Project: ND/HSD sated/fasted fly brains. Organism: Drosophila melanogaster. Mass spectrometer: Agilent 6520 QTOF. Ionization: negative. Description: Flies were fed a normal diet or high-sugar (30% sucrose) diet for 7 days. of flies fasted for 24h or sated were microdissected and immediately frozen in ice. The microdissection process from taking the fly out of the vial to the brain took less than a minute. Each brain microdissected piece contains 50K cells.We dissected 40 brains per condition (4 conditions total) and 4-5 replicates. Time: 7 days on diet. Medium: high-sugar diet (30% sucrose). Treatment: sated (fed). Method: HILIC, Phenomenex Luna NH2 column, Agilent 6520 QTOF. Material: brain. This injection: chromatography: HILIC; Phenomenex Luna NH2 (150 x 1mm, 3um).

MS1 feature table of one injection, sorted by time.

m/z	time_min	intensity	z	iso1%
354.850	20.28	2.0e3	-	-
276.891	20.28	1.6e3	-	-
435.814	20.28	1.5e3	-	-
315.881	20.28	1.5e3	-	-
237.903	20.28	1.0e3	-	-
358.879	20.29	1.5e3	-	-
332.886	20.29	1.2e3	-	-
650.733	20.29	9.3e2	-	-
494.786	20.31	2.3e3	-	-
486.856	20.31	1.7e3	-	-
478.822	20.31	1.6e3	1	27
556.794	20.31	1.3e3	-	-
118.953	20.31	1.2e3	-	-
295.882	20.31	1.2e3	-	-
340.879	20.31	1.2e3	-	-
278.916	20.33	1.5e3	-	-
393.856	20.33	7.6e2	-	-
408.878	20.34	2.7e3	1	25
512.792	20.34	2.4e3	-	-
416.859	20.34	2.3e3	1	32
316.877	20.34	1.6e3	-	-
528.810	20.34	9.6e2	-	-
397.860	20.34	8.5e2	-	-
546.822	20.34	8.1e2	-	-
156.939	20.36	3.2e3	-	-
272.870	20.36	2.6e3	1	16
554.807	20.36	1.5e3	-	-
350.846	20.36	1.5e3	-	-
468.848	20.36	1.5e3	-	-
253.923	20.36	1.3e3	-	-
510.800	20.36	1.1e3	-	-
260.911	20.36	9.9e2	-	-
475.835	20.36	9.9e2	-	-
412.826	20.36	9.6e2	-	-
400.849	20.36	9.6e2	-	-
458.826	20.36	7.9e2	-	-
230.913	20.36	7.5e2	-	-
476.827	20.38	3.3e3	1	35
398.853	20.38	3.2e3	-	-
313.890	20.38	2.8e3	-	-
432.823	20.38	2.7e3	-	-
354.855	20.38	1.8e3	-	-
337.892	20.38	1.7e3	-	-
310.897	20.38	1.2e3	-	-
370.862	20.38	9.5e2	-	-
536.798	20.38	8.8e2	1	43
212.906	20.38	7.9e2	-	-
504.865	20.38	7.7e2	-	-
468.842	20.39	1.6e3	-	-
298.875	20.39	9.8e2	-	-
112.938	20.46	8.0e2	-	-
284.980	20.48	1.6e3	-	-
143.011	20.48	9.7e2	-	-
202.975	20.49	1.9e3	-	-
353.028	20.49	1.1e3	-	-
386.034	20.51	3.1e3	1	21
264.942	20.51	8.9e2	-	-
305.068	20.53	3.2e3	-	-
649.098	20.53	3.1e3	1	27
671.079	20.53	1.2e3	-	-
655.113	20.53	7.6e2	-	-
116.928	20.54	1.8e3	-	-
428.837	20.54	9.2e2	-	-
983.995	20.54	9.1e2	-	-
195.903	20.56	1.2e3	-	-
181.015	20.56	8.9e2	-	-
358.882	20.61	8.0e2	-	-
430.834	20.63	8.5e2	-	-
675.089	20.63	7.8e2	-	-
450.834	20.63	7.7e2	-	-
156.945	20.64	2.2e3	-	-
372.859	20.64	2.1e3	-	-
384.034	20.64	1.8e3	-	-
176.935	20.64	1.5e3	-	-
476.836	20.64	1.3e3	-	-
254.908	20.64	1.2e3	-	-
329.031	20.64	8.7e2	-	-
414.875	20.64	8.0e2	-	-
122.970	20.64	7.5e2	-	-
306.076	20.66	2.0e3	-	-
330.903	20.66	1.7e3	1	21
138.941	20.66	1.5e3	-	-
400.001	20.66	8.6e2	-	-
408.878	20.66	8.4e2	-	-
254.952	20.66	8.2e2	-	-
370.022	20.68	1.7e3	-	-
440.030	20.68	1.1e3	-	-
390.867	20.69	1.8e3	-	-
176.982	20.69	1.2e3	-	-
416.868	20.69	8.9e2	-	-
259.920	20.69	8.7e2	-	-
152.931	20.69	8.7e2	-	-
296.883	20.69	8.2e2	-	-
143.106	20.69	7.6e2	-	-
432.828	20.71	1.1e3	-	-
248.972	20.73	1.8e3	-	-
212.912	20.74	9.3e2	-	-
141.017	20.74	9.0e2	-	-
186.992	20.76	8.6e2	-	-
175.950	20.78	9.7e2	-	-
339.894	20.78	8.2e2	-	-
412.831	20.81	9.0e2	-	-
394.839	20.81	8.3e2	-	-
983.998	20.86	1.4e3	-	-
1030.011	20.86	1.3e3	-	-
260.915	20.86	9.5e2	-	-
494.937	20.86	9.3e2	-	-
691.974	20.86	9.1e2	-	-
186.998	20.88	9.2e2	-	-
288.911	20.89	8.2e2	-	-
358.878	20.91	8.6e2	-	-
334.877	20.91	8.4e2	-	-
186.994	20.93	9.0e2	-	-
137.024	20.94	7.7e2	-	-
254.955	20.98	1.3e3	-	-
397.867	20.99	1.7e3	-	-
306.078	21.01	9.9e2	-	-
122.969	21.01	8.9e2	-	-
401.987	21.03	7.6e2	-	-
502.994	21.04	2.2e3	-	-
414.868	21.04	1.3e3	-	-
369.020	21.06	1.8e3	-	-
425.016	21.06	1.8e3	-	-
580.971	21.06	9.6e2	-	-
384.992	21.06	8.7e2	-	-
198.954	21.08	8.3e2	-	-
330.898	21.09	1.2e3	-	-
594.774	21.09	9.2e2	-	-
310.901	21.11	2.6e3	-	-
1000.923	21.11	1.1e3	-	-
270.879	21.13	2.0e3	-	-
122.968	21.13	8.7e2	-	-
196.922	21.13	8.2e2	-	-
233.924	21.14	2.6e3	-	-
335.899	21.14	2.0e3	-	-
476.833	21.14	1.6e3	-	-
141.015	21.14	1.1e3	-	-
260.918	21.14	9.0e2	-	-
334.870	21.14	8.8e2	-	-
286.912	21.18	2.4e3	-	-
270.882	21.19	1.8e3	-	-
274.881	21.23	1.6e3	-	-
494.940	21.23	7.8e2	-	-
176.931	21.26	1.9e3	-	-
374.855	21.28	8.3e2	-	-
207.070	21.29	2.6e3	-	-
330.904	21.29	1.3e3	-	-
311.904	21.31	9.4e2	-	-
354.853	21.31	8.2e2	-	-
416.869	21.31	8.0e2	-	-
210.919	21.33	2.9e3	-	-
432.829	21.33	8.2e2	-	-
156.947	21.34	3.2e3	-	-
275.016	21.34	3.2e3	-	-
270.882	21.34	1.9e3	-	-
473.844	21.34	1.3e3	-	-
412.828	21.36	1.6e3	-	-
306.077	21.36	1.2e3	-	-
176.980	21.36	1.2e3	-	-
134.971	21.38	1.3e3	-	-
318.886	21.38	1.1e3	-	-
233.043	21.38	7.9e2	-	-
254.958	21.39	1.2e3	-	-
212.911	21.39	8.6e2	-	-
208.934	21.41	1.8e3	-	-
260.922	21.41	9.1e2	-	-
286.912	21.44	2.6e3	-	-
274.886	21.44	1.5e3	-	-
214.920	21.44	1.3e3	-	-
165.136	21.44	1.2e3	-	-
208.071	21.44	9.4e2	-	-
364.888	21.44	9.2e2	-	-
536.806	21.46	8.9e2	-	-
374.859	21.48	8.7e2	-	-
293.890	21.49	1.8e3	-	-
176.045	21.49	1.1e3	-	-
288.909	21.51	1.4e3	-	-
330.900	21.51	1.3e3	-	-
416.869	21.51	8.3e2	-	-
272.879	21.53	1.4e3	-	-
259.920	21.54	1.2e3	-	-
380.907	21.58	1.0e3	-	-
956.968	21.58	8.1e2	-	-
94.981	21.59	7.9e2	-	-
214.915	21.61	1.5e3	-	-
742.065	21.61	1.0e3	-	-
379.991	21.63	3.0e3	-	-
270.879	21.63	1.9e3	-	-
534.943	21.63	1.7e3	-	-
152.045	21.63	1.4e3	-	-
173.077	21.63	1.1e3	-	-
272.876	21.63	1.1e3	-	-
89.044	21.63	8.8e2	-	-
293.995	21.63	8.4e2	-	-
302.016	21.63	8.3e2	-	-
300.016	21.64	2.9e3	-	-
199.043	21.64	1.7e3	-	-
259.923	21.66	1.1e3	-	-
134.036	21.68	2.8e3	-	-
196.036	21.68	2.5e3	-	-
